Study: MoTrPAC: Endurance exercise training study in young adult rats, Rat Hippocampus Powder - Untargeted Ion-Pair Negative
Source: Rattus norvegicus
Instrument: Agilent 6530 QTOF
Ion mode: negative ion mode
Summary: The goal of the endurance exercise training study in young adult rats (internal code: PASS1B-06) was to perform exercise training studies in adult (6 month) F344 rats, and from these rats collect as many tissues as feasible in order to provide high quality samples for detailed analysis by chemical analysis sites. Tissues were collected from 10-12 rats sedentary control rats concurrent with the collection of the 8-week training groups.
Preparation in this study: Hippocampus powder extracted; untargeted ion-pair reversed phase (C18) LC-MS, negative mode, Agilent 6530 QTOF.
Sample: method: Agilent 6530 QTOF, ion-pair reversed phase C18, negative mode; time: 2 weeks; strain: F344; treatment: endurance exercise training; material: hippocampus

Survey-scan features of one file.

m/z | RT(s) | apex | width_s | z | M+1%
1071.174 | 677 | 6.2e4 | 7 | 1 | 41
1093.155 | 677 | 2.5e4 | 9 | 1 | 45
1115.137 | 677 | 1.4e4 | 7 | 1 | 38
1137.120 | 677 | 7.0e3 | 8 | 1 | 47
326.193 | 679 | 1.3e4 | 61 | - | -
124.984 | 680 | 8.8e3 | 62 | - | -
766.105 | 682 | 2.3e5 | 6 | 1 | 28
788.086 | 682 | 6.0e4 | 7 | 1 | 25
1149.977 | 682 | 4.9e3 | 7 | 1 | 42
810.069 | 683 | 1.8e4 | 7 | 1 | 27
895.045 | 683 | 1.6e4 | 7 | 1 | 33
873.063 | 683 | 1.5e4 | 7 | 1 | 30
1064.999 | 683 | 7.8e3 | 7 | 1 | 35
808.117 | 689 | 1.6e4 | 7 | 1 | 35
830.099 | 689 | 5.7e3 | 7 | 1 | 48
212.979 | 700 | 4.7e3 | 7 | - | -
399.323 | 715 | 6.9e3 | 11 | 1 | 32
402.297 | 716 | 7.0e3 | 11 | 1 | 24
473.218 | 808 | 2.4e4 | 7 | 1 | 28
558.328 | 808 | 5.8e3 | 8 | 1 | 37
59.015 | 809 | 7.6e3 | 8 | - | -
447.135 | 815 | 4.6e3 | 7 | 1 | 25
448.174 | 818 | 6.8e3 | 7 | 1 | 28
982.992 | 822 | 4.8e5 | 3 | 1 | 20
980.016 | 822 | 3.1e5 | 4 | 1 | 23
1062.020 | 822 | 4.5e3 | 7 | - | -
537.343 | 825 | 5.7e3 | 7 | 1 | 36
542.334 | 826 | 3.1e5 | 6 | 1 | 31
539.359 | 826 | 2.6e5 | 6 | 1 | 33
61.989 | 826 | 1.2e5 | 11 | - | -
1019.704 | 826 | 1.3e4 | 5 | 1 | 71
621.362 | 826 | 5.3e3 | 6 | 1 | 37
515.314 | 827 | 5.1e3 | 7 | 1 | 40
838.543 | 827 | 4.8e3 | 7 | 1 | 53
146.966 | 828 | 1.2e4 | 57 | - | -
59.014 | 835 | 6.7e3 | 30 | - | -
996.741 | 848 | 4.5e3 | 33 | - | -
911.763 | 848 | 4.4e3 | 79 | - | -
826.786 | 849 | 4.5e3 | 67 | - | -
654.418 | 854 | 4.7e3 | 8 | 1 | 50
470.261 | 856 | 1.4e4 | 23 | - | -
1081.683 | 857 | 4.7e3 | 8 | - | -
996.712 | 857 | 4.5e3 | 7 | - | -
265.141 | 861 | 6.2e4 | 7 | 1 | 14
470.247 | 861 | 1.3e4 | 13 | - | -
435.091 | 861 | 5.4e3 | 7 | - | -
605.041 | 861 | 4.7e3 | 7 | - | -
520.065 | 861 | 4.7e3 | 8 | - | -
529.338 | 862 | 3.1e4 | 7 | 1 | 29
350.116 | 862 | 8.7e3 | 6 | - | -
690.015 | 862 | 4.5e3 | 8 | - | -
982.960 | 863 | 1.8e4 | 13 | - | -
979.994 | 863 | 1.5e4 | 19 | - | -
298.147 | 863 | 6.7e3 | 11 | - | -
562.346 | 865 | 5.4e3 | 10 | - | -
146.962 | 866 | 9.2e3 | 24 | - | -
637.047 | 866 | 6.1e3 | 9 | 1 | 20
552.072 | 866 | 5.9e3 | 9 | 1 | 21
467.095 | 866 | 5.8e3 | 8 | 1 | 22
982.971 | 869 | 1.7e4 | 12 | 1 | 24
326.185 | 874 | 7.6e3 | 22 | - | -
808.579 | 875 | 6.8e3 | 14 | 1 | 66
736.042 | 875 | 6.6e3 | 5 | - | -
821.016 | 875 | 5.0e3 | 5 | - | -
481.290 | 875 | 4.8e3 | 5 | 1 | 46
990.971 | 875 | 4.6e3 | 6 | - | -
623.345 | 878 | 6.3e3 | 7 | 1 | 48
906.012 | 878 | 5.0e3 | 7 | 1 | 34
575.374 | 879 | 3.9e4 | 7 | 1 | 35
312.172 | 879 | 2.0e4 | 7 | - | -
396.147 | 879 | 1.9e4 | 7 | - | -
421.227 | 879 | 1.4e4 | 4 | 1 | 19
651.079 | 879 | 7.2e3 | 8 | 1 | 24
301.166 | 879 | 6.6e3 | 6 | 1 | 29
361.187 | 879 | 6.6e3 | 5 | 1 | 27
313.170 | 879 | 6.4e3 | 7 | - | -
953.447 | 879 | 5.2e3 | 9 | 1 | 55
931.465 | 879 | 4.9e3 | 9 | 1 | 44
730.303 | 879 | 4.5e3 | 6 | 1 | 40
481.124 | 880 | 1.1e4 | 7 | 1 | 25
393.172 | 880 | 7.6e3 | 7 | 1 | 26
643.289 | 882 | 1.2e4 | 9 | 1 | 36
808.597 | 882 | 7.5e3 | 11 | 1 | 75
980.016 | 883 | 1.3e4 | 11 | - | -
619.289 | 884 | 1.8e5 | 9 | 1 | 34
704.267 | 884 | 2.7e4 | 9 | 1 | 37
701.292 | 884 | 1.2e4 | 9 | 1 | 38
789.244 | 884 | 1.2e4 | 7 | 1 | 30
874.222 | 884 | 7.5e3 | 6 | 1 | 39
959.198 | 884 | 5.7e3 | 6 | 1 | 42
568.268 | 885 | 6.2e4 | 5 | 1 | 32
653.247 | 886 | 1.3e4 | 7 | 1 | 33
675.227 | 886 | 5.9e3 | 7 | 1 | 42
524.240 | 889 | 7.2e4 | 11 | - | -
606.237 | 889 | 8.8e3 | 10 | 1 | 34
325.160 | 890 | 1.0e5 | 9 | 1 | 29
589.346 | 890 | 2.7e4 | 9 | 1 | 36
982.918 | 890 | 1.7e4 | 11 | - | -
665.045 | 890 | 5.4e3 | 10 | - | -
293.158 | 890 | 4.8e3 | 6 | - | -
500.241 | 891 | 3.9e4 | 7 | 1 | 28
410.132 | 891 | 1.4e4 | 9 | 1 | 23
979.943 | 891 | 1.2e4 | 11 | - | -
585.212 | 891 | 8.7e3 | 14 | - | -
495.103 | 891 | 7.7e3 | 10 | 1 | 24
868.455 | 891 | 6.4e3 | 7 | 1 | 49
580.074 | 891 | 5.9e3 | 10 | 1 | 21
407.158 | 891 | 5.5e3 | 8 | 1 | 26
582.238 | 891 | 4.7e3 | 11 | 1 | 48
124.975 | 892 | 6.6e3 | 11 | - | -
750.016 | 892 | 5.0e3 | 9 | - | -
972.298 | 895 | 9.9e3 | 6 | 1 | 47
850.405 | 895 | 7.8e3 | 9 | 1 | 45
552.233 | 895 | 7.4e3 | 6 | 1 | 36
610.215 | 895 | 6.7e3 | 10 | 1 | 23
779.154 | 895 | 5.1e3 | 11 | 1 | 35
526.247 | 895 | 4.9e3 | 10 | - | -
629.274 | 896 | 1.9e4 | 11 | 1 | 35
626.300 | 896 | 1.4e4 | 11 | 1 | 40
483.238 | 896 | 8.7e3 | 5 | 1 | 42
1052.259 | 897 | 4.5e3 | 5 | - | -
571.247 | 898 | 1.8e4 | 3 | - | -
146.955 | 898 | 1.4e4 | 11 | - | -
606.277 | 898 | 1.4e4 | 11 | 1 | 25
528.237 | 898 | 4.8e3 | 4 | - | -
603.350 | 900 | 9.0e3 | 7 | - | -
509.288 | 902 | 3.7e4 | 5 | 1 | 31
326.193 | 902 | 9.7e3 | 5 | 1 | 19
594.267 | 902 | 7.4e3 | 5 | 1 | 25
572.301 | 902 | 5.7e3 | 5 | 1 | 34
339.200 | 903 | 3.9e4 | 5 | 1 | 20
603.403 | 903 | 8.2e3 | 5 | - | -
682.283 | 903 | 4.5e3 | 4 | - | -
597.304 | 904 | 1.6e4 | 4 | 1 | 32
697.318 | 904 | 1.3e4 | 6 | - | -
483.273 | 904 | 8.6e3 | 4 | 1 | 36
424.177 | 904 | 6.3e3 | 5 | 1 | 25
339.174 | 907 | 2.3e4 | 5 | - | -
727.220 | 907 | 9.4e3 | 5 | 1 | 25
557.278 | 908 | 7.5e4 | 5 | 1 | 27
554.304 | 908 | 5.4e4 | 8 | 1 | 32
642.249 | 908 | 1.3e4 | 5 | 1 | 29
522.244 | 908 | 9.7e3 | 5 | 1 | 31
812.191 | 908 | 9.3e3 | 5 | 1 | 27
639.275 | 908 | 6.7e3 | 5 | 1 | 42
897.162 | 908 | 6.3e3 | 5 | 1 | 43
636.301 | 908 | 5.9e3 | 5 | 1 | 33
603.359 | 908 | 5.8e3 | 5 | 1 | 45
509.249 | 909 | 2.5e4 | 5 | 1 | 31
808.536 | 909 | 5.9e3 | 5 | - | -
982.133 | 909 | 5.1e3 | 5 | 1 | 37
146.955 | 910 | 1.9e4 | 5 | - | -
594.221 | 910 | 4.5e3 | 5 | 1 | 38
524.320 | 913 | 9.7e3 | 5 | 1 | 31
255.233 | 913 | 6.1e3 | 5 | 1 | 24
546.304 | 913 | 6.0e3 | 4 | 1 | 30
673.369 | 913 | 4.6e3 | 5 | - | -
924.372 | 913 | 4.5e3 | 4 | 1 | 58
583.337 | 914 | 7.6e4 | 6 | 1 | 27
581.366 | 914 | 2.0e4 | 6 | - | -
668.314 | 914 | 1.1e4 | 5 | - | -
544.329 | 914 | 1.1e4 | 5 | 1 | 34
753.293 | 914 | 7.1e3 | 5 | - | -
838.270 | 914 | 6.9e3 | 5 | 1 | 28
687.384 | 914 | 6.4e3 | 6 | 1 | 28
662.367 | 914 | 5.4e3 | 6 | - | -
923.248 | 914 | 5.1e3 | 5 | 1 | 35
563.272 | 914 | 5.0e3 | 4 | - | -
528.311 | 915 | 1.2e4 | 8 | 1 | 32
452.279 | 916 | 2.0e4 | 6 | 1 | 24
1004.337 | 916 | 6.2e3 | 8 | 1 | 58
1078.669 | 917 | 8.9e3 | 14 | - | -
947.611 | 917 | 5.5e3 | 5 | 1 | 56
554.347 | 918 | 2.0e5 | 8 | 1 | 30
1052.654 | 918 | 3.3e4 | 6 | 1 | 53
639.325 | 918 | 1.8e4 | 9 | 1 | 25
437.291 | 918 | 1.6e4 | 6 | 1 | 31
1049.678 | 918 | 9.5e3 | 6 | 1 | 66
722.535 | 918 | 5.7e3 | 5 | 1 | 34
480.309 | 918 | 5.4e3 | 8 | - | -
557.322 | 919 | 2.2e5 | 9 | 1 | 28
642.299 | 919 | 2.4e4 | 10 | 1 | 33
636.350 | 919 | 2.0e4 | 8 | 1 | 27
812.254 | 919 | 1.5e4 | 10 | 1 | 36
1137.632 | 919 | 1.4e4 | 7 | 1 | 54
727.276 | 919 | 1.3e4 | 9 | 1 | 22
982.209 | 919 | 7.8e3 | 10 | 1 | 32
1067.187 | 919 | 5.7e3 | 12 | 1 | 32
146.966 | 920 | 3.1e4 | 23 | - | -
897.232 | 920 | 1.0e4 | 11 | 1 | 31
1030.353 | 920 | 5.4e3 | 8 | 1 | 52
550.335 | 921 | 6.0e3 | 9 | 1 | 35
281.249 | 921 | 5.4e3 | 8 | - | -
973.626 | 922 | 4.6e3 | 11 | 1 | 52
478.294 | 923 | 2.2e4 | 7 | 1 | 29
563.272 | 923 | 5.8e3 | 8 | 1 | 23
59.015 | 924 | 6.2e3 | 19 | - | -
1079.673 | 924 | 5.7e3 | 13 | 1 | 35
1163.647 | 924 | 4.8e3 | 9 | 1 | 56
583.337 | 925 | 9.2e4 | 8 | 1 | 32
580.363 | 925 | 6.3e4 | 8 | 1 | 37
668.315 | 925 | 1.3e4 | 10 | 1 | 31
662.365 | 925 | 7.4e3 | 7 | 1 | 30
753.292 | 925 | 6.8e3 | 10 | 1 | 35
838.270 | 926 | 9.5e3 | 8 | 1 | 38
665.343 | 926 | 7.6e3 | 9 | 1 | 31
1008.224 | 926 | 5.2e3 | 11 | 1 | 37
412.211 | 927 | 1.2e4 | 6 | 1 | 25
848.581 | 927 | 6.5e3 | 5 | 1 | 85
923.246 | 927 | 6.3e3 | 11 | 1 | 36
327.233 | 928 | 3.4e4 | 7 | 1 | 25
409.236 | 928 | 1.0e4 | 6 | 1 | 27
822.567 | 928 | 5.1e3 | 6 | 1 | 51
684.299 | 929 | 7.1e3 | 6 | 1 | 36
599.321 | 930 | 3.2e4 | 6 | 1 | 33
640.346 | 930 | 1.0e4 | 7 | 1 | 37
436.284 | 932 | 1.3e4 | 6 | - | -
653.455 | 932 | 5.2e3 | 5 | 1 | 37
798.565 | 933 | 9.6e3 | 6 | 1 | 46
824.582 | 933 | 9.2e3 | 7 | 1 | 53
552.216 | 933 | 5.0e3 | 9 | 1 | 31
303.233 | 934 | 4.3e5 | 6 | 1 | 24
629.455 | 934 | 1.1e5 | 6 | 1 | 45
388.211 | 934 | 7.7e4 | 7 | 1 | 23
607.473 | 934 | 5.7e4 | 6 | 1 | 48
473.283 | 934 | 5.3e4 | 6 | 1 | 30
385.236 | 934 | 3.9e4 | 7 | 1 | 23
714.433 | 934 | 1.8e4 | 6 | 1 | 41
470.214 | 934 | 1.3e4 | 7 | 1 | 27
955.677 | 934 | 1.2e4 | 5 | 1 | 65
711.458 | 934 | 1.2e4 | 6 | 1 | 45
473.188 | 934 | 1.0e4 | 7 | 1 | 23
737.488 | 934 | 5.7e3 | 7 | 1 | 53
524.299 | 935 | 1.6e4 | 7 | 1 | 29
467.239 | 935 | 1.1e4 | 7 | 1 | 27
462.299 | 938 | 8.3e4 | 7 | 1 | 27
802.209 | 938 | 8.5e3 | 8 | 1 | 29
544.301 | 938 | 7.0e3 | 8 | 1 | 36
972.164 | 938 | 6.2e3 | 9 | 1 | 31
547.277 | 939 | 2.2e4 | 8 | 1 | 29
717.232 | 939 | 1.3e4 | 8 | 1 | 22
632.254 | 939 | 1.2e4 | 7 | 1 | 31
887.187 | 939 | 8.2e3 | 7 | 1 | 21
1057.141 | 939 | 5.5e3 | 8 | 1 | 32
59.015 | 949 | 5.7e3 | 20 | - | -
389.306 | 951 | 4.5e3 | 14 | 1 | 35
1166.697 | 952 | 6.5e3 | 18 | - | -
480.310 | 957 | 4.4e4 | 7 | 1 | 25
565.288 | 957 | 1.4e4 | 7 | 1 | 28
735.242 | 957 | 8.0e3 | 6 | 1 | 23
650.265 | 957 | 7.8e3 | 7 | 1 | 26
820.220 | 957 | 6.1e3 | 6 | 1 | 23
585.352 | 960 | 1.1e5 | 10 | 1 | 28
582.378 | 960 | 7.0e4 | 9 | 1 | 31
667.356 | 960 | 7.4e3 | 10 | 1 | 44
664.380 | 960 | 6.5e3 | 9 | - | -
1180.193 | 960 | 5.8e3 | 12 | 1 | 40
1108.715 | 960 | 5.2e3 | 6 | 1 | 68
670.330 | 961 | 1.8e4 | 11 | 1 | 33
925.262 | 961 | 1.3e4 | 12 | 1 | 35
755.307 | 961 | 1.1e4 | 12 | 1 | 30
778.597 | 962 | 2.1e4 | 6 | 1 | 43
840.285 | 962 | 1.6e4 | 12 | 1 | 30
1010.239 | 962 | 1.0e4 | 11 | 1 | 33
419.239 | 962 | 8.8e3 | 8 | 1 | 20
1095.216 | 962 | 7.7e3 | 13 | 1 | 37
615.458 | 962 | 6.3e3 | 6 | 1 | 38
255.233 | 963 | 1.5e5 | 6 | 1 | 18
511.473 | 963 | 3.2e4 | 6 | 1 | 34
533.455 | 963 | 2.4e4 | 6 | 1 | 38
337.236 | 963 | 2.3e4 | 7 | 1 | 21
340.211 | 963 | 2.2e4 | 7 | 1 | 21
422.214 | 963 | 8.2e3 | 7 | 1 | 20
618.432 | 963 | 4.9e3 | 6 | 1 | 37
611.368 | 966 | 4.9e3 | 13 | 1 | 43
537.489 | 968 | 4.9e3 | 8 | 1 | 35
804.615 | 969 | 4.7e3 | 7 | 1 | 53
559.471 | 970 | 5.9e3 | 8 | 1 | 44
281.249 | 971 | 8.4e4 | 6 | 1 | 23
366.227 | 971 | 1.7e4 | 7 | 1 | 27
363.252 | 971 | 1.6e4 | 7 | 1 | 24
585.486 | 971 | 1.4e4 | 6 | 1 | 44
331.265 | 971 | 1.4e4 | 7 | 1 | 24
563.504 | 971 | 1.3e4 | 6 | 1 | 40
448.230 | 971 | 6.1e3 | 7 | 1 | 28
464.315 | 976 | 1.8e4 | 7 | 1 | 32
549.293 | 977 | 5.3e3 | 9 | 1 | 37
996.742 | 980 | 7.0e3 | 81 | - | -
911.764 | 981 | 6.6e3 | 82 | - | -
982.991 | 982 | 1.7e4 | 139 | - | -
470.262 | 987 | 7.6e3 | 9 | 1 | 33
741.809 | 987 | 6.5e3 | 89 | - | -
826.787 | 988 | 6.6e3 | 64 | - | -
124.984 | 990 | 9.3e3 | 139 | - | -
1081.719 | 990 | 7.2e3 | 56 | - | -
1062.020 | 992 | 1.5e4 | 10 | 2 | 105
1073.010 | 992 | 7.2e3 | 9 | 2 | 118
978.595 | 993 | 2.2e4 | 8 | 1 | 63
915.599 | 993 | 1.3e4 | 8 | 1 | 69
794.541 | 1003 | 5.1e3 | 33 | - | -
326.193 | 1005 | 1.4e4 | 139 | - | -
821.568 | 1013 | 8.3e3 | 61 | - | -
793.536 | 1014 | 9.4e3 | 45 | - | -
453.220 | 1019 | 6.4e3 | 11 | - | -
447.271 | 1020 | 1.3e4 | 10 | 1 | 24
895.772 | 1020 | 5.4e3 | 6 | 1 | 51
283.265 | 1021 | 2.9e5 | 7 | 1 | 19
589.518 | 1021 | 6.0e4 | 7 | 1 | 38
567.536 | 1021 | 5.4e4 | 7 | 1 | 44
368.242 | 1021 | 4.7e4 | 9 | 1 | 21
365.268 | 1021 | 4.6e4 | 9 | 1 | 22
450.245 | 1021 | 1.3e4 | 10 | 1 | 36
671.521 | 1021 | 1.3e4 | 7 | 1 | 42
674.496 | 1021 | 9.7e3 | 7 | 1 | 33
532.248 | 1021 | 5.3e3 | 10 | 1 | 33
649.527 | 1021 | 4.6e3 | 8 | 1 | 51
613.560 | 1021 | 4.5e3 | 8 | 1 | 40
951.897 | 1022 | 2.6e4 | 11 | 1 | 79
1011.857 | 1023 | 5.4e3 | 10 | 1 | 76
916.472 | 1025 | 2.0e4 | 10 | 2 | 98
309.281 | 1028 | 5.0e3 | 7 | 1 | 25
564.345 | 1028 | 4.6e3 | 7 | 1 | 41
1084.032 | 1030 | 2.0e4 | 11 | 2 | 115
1158.999 | 1030 | 5.4e3 | 9 | 2 | 129
1063.027 | 1031 | 6.9e4 | 10 | 2 | 106
1074.018 | 1031 | 2.8e4 | 10 | 2 | 108
1116.510 | 1031 | 1.3e4 | 10 | 2 | 120
1095.023 | 1031 | 8.6e3 | 11 | 2 | 115
810.600 | 1041 | 2.9e4 | 28 | - | -
883.620 | 1044 | 1.0e4 | 35 | - | -
727.645 | 1045 | 3.4e4 | 28 | - | -
869.571 | 1045 | 1.2e4 | 20 | - | -
811.600 | 1045 | 1.1e4 | 27 | 1 | 35
805.632 | 1045 | 1.1e4 | 31 | - | -
793.563 | 1045 | 9.9e3 | 23 | - | -
804.638 | 1045 | 8.9e3 | 46 | - | -
807.621 | 1045 | 7.7e3 | 36 | - | -
61.989 | 1046 | 5.5e4 | 139 | - | -
790.582 | 1046 | 4.5e4 | 28 | 1 | 58
787.608 | 1046 | 3.9e4 | 26 | - | -
668.628 | 1046 | 2.8e4 | 28 | 1 | 45
789.613 | 1046 | 1.5e4 | 26 | - | -
728.596 | 1046 | 1.5e4 | 25 | 1 | 52
840.576 | 1046 | 4.9e3 | 43 | - | -
867.584 | 1046 | 4.6e3 | 28 | - | -
730.621 | 1048 | 7.7e4 | 42 | 1 | 56
882.618 | 1048 | 1.5e4 | 37 | - | -
865.593 | 1048 | 8.5e3 | 21 | - | -
884.616 | 1048 | 7.2e3 | 38 | - | -
808.599 | 1049 | 9.1e4 | 27 | 1 | 64
667.625 | 1049 | 4.9e4 | 29 | - | -
727.592 | 1049 | 2.3e4 | 25 | - | -
788.612 | 1049 | 2.3e4 | 27 | - | -
728.647 | 1049 | 2.1e4 | 26 | 1 | 44
868.567 | 1049 | 1.6e4 | 21 | - | -
806.622 | 1049 | 1.4e4 | 30 | - | -
822.609 | 1049 | 1.2e4 | 31 | 1 | 62
843.552 | 1049 | 6.8e3 | 29 | - | -
870.569 | 1049 | 6.7e3 | 21 | - | -
761.582 | 1049 | 4.8e3 | 55 | - | -
